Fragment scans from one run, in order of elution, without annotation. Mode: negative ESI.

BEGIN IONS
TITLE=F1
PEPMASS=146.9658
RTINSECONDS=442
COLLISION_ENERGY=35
61.988 100
END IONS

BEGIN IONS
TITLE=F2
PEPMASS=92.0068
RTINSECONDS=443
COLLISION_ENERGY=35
51.885 100
65.237 100
83.259 96
END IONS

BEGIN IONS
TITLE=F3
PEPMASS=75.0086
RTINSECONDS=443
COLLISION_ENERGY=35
54.736 16
58.979 17
63.673 16
64.405 16
70.026 16
75.009 100
END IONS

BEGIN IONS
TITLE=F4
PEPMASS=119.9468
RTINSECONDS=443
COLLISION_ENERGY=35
61.988 100
64.989 6
74.049 6
114.854 6
END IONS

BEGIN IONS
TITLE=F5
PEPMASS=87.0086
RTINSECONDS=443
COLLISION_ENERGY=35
53.884 73
54.248 75
56.258 68
60.751 100
64.217 69
66.210 72
END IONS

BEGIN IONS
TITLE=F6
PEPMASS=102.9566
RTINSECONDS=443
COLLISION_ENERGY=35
70.091 80
77.891 100
92.947 83
END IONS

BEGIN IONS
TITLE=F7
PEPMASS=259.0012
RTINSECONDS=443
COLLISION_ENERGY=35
58.959 19
61.988 10
102.949 100
133.833 6
146.938 57
154.992 48
174.998 26
END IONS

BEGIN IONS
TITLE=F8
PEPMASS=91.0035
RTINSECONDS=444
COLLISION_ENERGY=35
53.646 81
55.166 73
55.178 100
63.418 73
68.183 82
76.049 87
76.670 86
87.624 93
89.245 97
END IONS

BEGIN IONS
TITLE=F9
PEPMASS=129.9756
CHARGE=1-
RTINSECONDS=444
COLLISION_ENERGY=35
61.988 100
END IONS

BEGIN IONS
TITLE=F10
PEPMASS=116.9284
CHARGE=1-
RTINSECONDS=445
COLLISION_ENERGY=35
71.981 6
73.029 28
99.926 100
116.928 79
END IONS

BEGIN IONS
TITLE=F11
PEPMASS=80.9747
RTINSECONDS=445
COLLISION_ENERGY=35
51.734 91
56.631 100
71.481 91
END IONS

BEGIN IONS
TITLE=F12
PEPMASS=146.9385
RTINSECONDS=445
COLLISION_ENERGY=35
61.988 100
END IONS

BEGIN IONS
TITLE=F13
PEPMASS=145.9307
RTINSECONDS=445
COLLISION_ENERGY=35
61.903 30
61.988 100
70.828 30
72.338 29
90.584 30
116.296 29
140.921 34
END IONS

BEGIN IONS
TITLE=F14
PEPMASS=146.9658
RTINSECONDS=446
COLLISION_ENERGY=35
61.988 100
END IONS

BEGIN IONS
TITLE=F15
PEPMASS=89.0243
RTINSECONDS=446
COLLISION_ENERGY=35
52.051 13
63.918 14
69.951 11
89.024 100
END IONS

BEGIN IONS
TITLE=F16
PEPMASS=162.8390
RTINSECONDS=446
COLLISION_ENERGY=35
52.123 29
54.324 29
60.183 32
61.988 61
68.613 25
111.267 26
118.993 54
162.839 100
END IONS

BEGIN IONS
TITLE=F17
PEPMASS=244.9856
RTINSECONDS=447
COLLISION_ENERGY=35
52.268 12
52.282 12
54.483 14
60.655 10
61.807 11
61.988 14
73.430 10
85.298 12
114.735 11
139.377 11
170.640 13
173.554 24
180.989 100
END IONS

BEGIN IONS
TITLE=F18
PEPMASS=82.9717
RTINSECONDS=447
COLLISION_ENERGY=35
52.382 81
56.737 84
61.589 75
64.327 85
64.749 81
76.133 80
77.778 100
END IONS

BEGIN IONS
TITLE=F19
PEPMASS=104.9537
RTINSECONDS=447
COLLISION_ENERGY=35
50.702 87
53.701 86
58.755 100
59.979 82
70.427 78
79.234 84
84.695 94
END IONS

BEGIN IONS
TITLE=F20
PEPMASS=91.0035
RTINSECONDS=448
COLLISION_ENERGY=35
81.639 81
88.259 100
END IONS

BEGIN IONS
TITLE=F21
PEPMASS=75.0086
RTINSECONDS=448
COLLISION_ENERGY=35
64.016 25
67.509 27
70.325 25
75.008 100
END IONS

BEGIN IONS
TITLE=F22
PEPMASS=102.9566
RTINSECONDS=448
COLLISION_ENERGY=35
56.609 74
59.118 82
68.353 88
76.128 100
76.796 93
88.330 82
94.863 84
END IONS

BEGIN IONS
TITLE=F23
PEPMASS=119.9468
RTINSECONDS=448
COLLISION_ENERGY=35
51.969 6
61.988 100
72.006 5
103.966 6
105.883 6
END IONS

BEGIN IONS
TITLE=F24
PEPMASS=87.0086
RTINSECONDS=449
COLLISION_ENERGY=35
51.061 95
52.132 82
56.108 92
59.140 100
64.461 93
74.438 90
75.294 89
75.844 100
END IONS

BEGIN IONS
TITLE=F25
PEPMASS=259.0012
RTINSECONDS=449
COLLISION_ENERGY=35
58.958 18
61.988 15
90.048 6
102.948 100
146.938 61
154.992 42
174.999 31
221.842 7
END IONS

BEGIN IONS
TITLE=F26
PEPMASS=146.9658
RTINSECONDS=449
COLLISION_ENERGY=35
61.988 100
END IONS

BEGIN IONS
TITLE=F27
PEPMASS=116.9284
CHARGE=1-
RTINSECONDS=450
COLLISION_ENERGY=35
60.490 5
62.654 6
63.292 5
73.029 25
73.109 6
99.926 100
105.612 6
111.496 6
116.928 66
END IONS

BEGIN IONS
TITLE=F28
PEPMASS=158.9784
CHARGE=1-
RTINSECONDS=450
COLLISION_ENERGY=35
52.545 8
54.778 8
102.988 100
121.916 7
130.983 59
132.520 7
140.516 8
END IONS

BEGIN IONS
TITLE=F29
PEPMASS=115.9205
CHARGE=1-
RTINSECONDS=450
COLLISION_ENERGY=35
95.939 36
97.097 41
99.925 100
115.920 84
END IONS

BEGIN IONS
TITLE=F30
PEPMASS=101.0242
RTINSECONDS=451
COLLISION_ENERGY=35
62.875 92
64.511 96
68.403 76
70.847 88
71.992 88
75.089 80
79.246 83
82.205 83
96.941 100
END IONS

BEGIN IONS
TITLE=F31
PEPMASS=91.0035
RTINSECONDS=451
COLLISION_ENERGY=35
58.506 100
65.667 75
67.178 75
69.544 75
END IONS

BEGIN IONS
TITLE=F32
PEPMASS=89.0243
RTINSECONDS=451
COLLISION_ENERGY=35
50.531 14
50.697 13
53.712 15
54.519 13
56.496 14
58.470 14
59.162 13
59.510 15
59.787 14
60.879 14
63.894 13
64.166 16
65.562 14
76.275 14
76.286 14
84.754 14
89.024 100
END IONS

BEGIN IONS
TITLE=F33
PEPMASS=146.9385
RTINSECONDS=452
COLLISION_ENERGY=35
61.988 100
END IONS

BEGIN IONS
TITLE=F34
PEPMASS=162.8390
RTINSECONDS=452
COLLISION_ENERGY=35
61.988 48
80.055 27
81.950 25
118.992 38
162.839 100
END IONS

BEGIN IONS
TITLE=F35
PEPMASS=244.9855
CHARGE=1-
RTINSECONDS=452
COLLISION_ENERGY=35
50.989 9
68.995 17
130.124 8
180.989 100
215.812 10
END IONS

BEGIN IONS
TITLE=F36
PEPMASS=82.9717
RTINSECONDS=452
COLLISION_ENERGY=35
50.803 83
52.285 84
56.165 84
57.441 100
END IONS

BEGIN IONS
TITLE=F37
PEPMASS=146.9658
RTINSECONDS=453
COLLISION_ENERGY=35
61.988 100
END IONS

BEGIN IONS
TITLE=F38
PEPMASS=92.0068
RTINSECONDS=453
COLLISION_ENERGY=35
50.661 86
55.716 94
63.005 83
65.593 100
68.130 94
72.862 99
74.215 78
77.639 84
END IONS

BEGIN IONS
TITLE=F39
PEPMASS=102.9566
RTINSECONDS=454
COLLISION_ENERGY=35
50.159 72
71.719 98
71.892 100
74.430 93
77.226 87
77.289 82
82.494 89
END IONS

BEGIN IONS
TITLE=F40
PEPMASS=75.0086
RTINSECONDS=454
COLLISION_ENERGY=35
58.327 14
60.917 13
64.172 15
64.543 15
66.409 12
68.555 13
70.637 14
75.008 100
END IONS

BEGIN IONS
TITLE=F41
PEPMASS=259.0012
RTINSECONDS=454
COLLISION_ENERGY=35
58.959 24
61.988 14
102.948 100
103.949 9
104.920 6
127.913 6
146.938 58
146.961 6
154.992 72
174.998 34
END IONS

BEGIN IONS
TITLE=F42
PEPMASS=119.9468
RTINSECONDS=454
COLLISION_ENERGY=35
52.461 5
55.296 5
60.016 5
61.988 100
65.874 6
70.129 4
81.298 5
85.843 5
105.762 5
105.861 5
END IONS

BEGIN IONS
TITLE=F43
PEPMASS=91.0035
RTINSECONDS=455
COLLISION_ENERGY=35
53.518 74
77.150 84
77.822 100
END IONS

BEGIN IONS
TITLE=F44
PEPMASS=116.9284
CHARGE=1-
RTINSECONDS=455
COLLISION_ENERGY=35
54.549 7
57.460 8
73.029 27
80.507 6
82.682 6
85.524 7
98.441 7
99.926 100
104.765 6
107.617 7
116.928 68
END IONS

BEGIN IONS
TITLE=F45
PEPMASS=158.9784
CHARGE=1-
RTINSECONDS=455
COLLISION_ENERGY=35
68.995 17
77.962 10
86.993 15
102.988 100
130.983 72
134.177 11
140.979 10
END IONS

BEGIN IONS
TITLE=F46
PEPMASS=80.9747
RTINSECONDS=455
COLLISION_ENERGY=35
50.838 87
55.274 81
57.506 81
60.746 88
62.764 81
72.570 100
77.669 93
77.768 82
END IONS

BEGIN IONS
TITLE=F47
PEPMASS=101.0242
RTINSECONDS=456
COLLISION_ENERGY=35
58.424 87
59.996 86
71.323 96
73.664 100
96.449 86
END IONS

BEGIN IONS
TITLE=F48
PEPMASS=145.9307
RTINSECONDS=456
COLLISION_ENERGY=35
51.558 30
54.454 27
54.570 28
61.988 100
78.712 38
79.932 26
98.359 29
107.256 27
119.993 30
END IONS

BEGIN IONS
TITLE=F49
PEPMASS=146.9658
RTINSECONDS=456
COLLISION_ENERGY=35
61.988 100
END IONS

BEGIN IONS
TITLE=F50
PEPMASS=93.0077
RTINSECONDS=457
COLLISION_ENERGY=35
50.339 85
50.790 100
54.306 80
54.475 90
56.080 76
56.787 86
63.337 91
66.440 73
85.505 90
87.199 88
88.625 85
90.508 87
END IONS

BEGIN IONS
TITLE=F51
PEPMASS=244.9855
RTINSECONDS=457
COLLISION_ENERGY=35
61.988 6
67.101 5
68.995 20
133.847 5
149.148 5
160.849 6
180.989 100
END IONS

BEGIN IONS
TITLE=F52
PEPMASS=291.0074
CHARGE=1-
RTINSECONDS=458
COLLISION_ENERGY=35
61.988 28
90.068 12
116.995 44
166.992 71
181.144 16
186.999 100
207.005 37
224.812 14
END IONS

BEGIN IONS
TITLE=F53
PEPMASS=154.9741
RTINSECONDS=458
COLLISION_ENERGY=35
66.994 100
67.087 23
110.984 90
111.019 25
127.902 24
END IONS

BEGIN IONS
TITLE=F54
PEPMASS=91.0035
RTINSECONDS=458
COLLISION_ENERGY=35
51.763 89
52.718 82
54.269 83
58.530 88
58.939 100
63.340 85
63.816 91
67.752 92
70.418 95
END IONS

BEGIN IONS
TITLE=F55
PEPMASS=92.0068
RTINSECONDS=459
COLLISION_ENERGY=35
50.481 94
51.983 97
58.900 100
61.407 82
62.980 94
73.775 78
END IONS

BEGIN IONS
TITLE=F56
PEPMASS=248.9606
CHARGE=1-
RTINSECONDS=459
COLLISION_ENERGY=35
92.919 15
112.985 100
136.909 11
180.187 4
202.046 5
214.088 5
END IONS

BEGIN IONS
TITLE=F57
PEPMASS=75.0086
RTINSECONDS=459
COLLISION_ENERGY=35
50.412 22
51.877 19
58.492 19
58.583 20
70.499 20
75.008 100
END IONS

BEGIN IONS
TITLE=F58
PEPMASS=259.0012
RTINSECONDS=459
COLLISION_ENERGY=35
56.943 6
58.959 16
61.988 12
66.087 5
102.948 100
146.938 51
154.992 59
174.999 37
197.152 5
END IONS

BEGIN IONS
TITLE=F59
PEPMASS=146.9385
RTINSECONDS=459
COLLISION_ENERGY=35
61.988 100
END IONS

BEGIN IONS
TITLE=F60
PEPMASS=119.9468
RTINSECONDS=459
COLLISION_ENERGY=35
50.250 5
53.257 6
53.347 6
53.660 7
55.213 8
55.349 6
61.988 100
62.595 6
73.931 7
79.449 6
90.673 7
110.063 7
END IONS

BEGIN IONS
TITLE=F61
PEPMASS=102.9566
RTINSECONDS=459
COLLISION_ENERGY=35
56.736 100
59.583 98
85.964 100
END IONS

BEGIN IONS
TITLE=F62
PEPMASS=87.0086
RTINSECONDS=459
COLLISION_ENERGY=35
62.454 83
63.059 96
68.370 97
78.565 100
END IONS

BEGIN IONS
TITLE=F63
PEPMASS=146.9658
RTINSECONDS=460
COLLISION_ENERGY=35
61.988 100
END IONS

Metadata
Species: Vibrio cholerae
Mass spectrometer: Thermo Fusion Orbitrap
Method: rp neg
Genotype: wild type
Strain: N16961 background
Material: bacterial cells
Run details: sample source: Bacterial origin
Dataset: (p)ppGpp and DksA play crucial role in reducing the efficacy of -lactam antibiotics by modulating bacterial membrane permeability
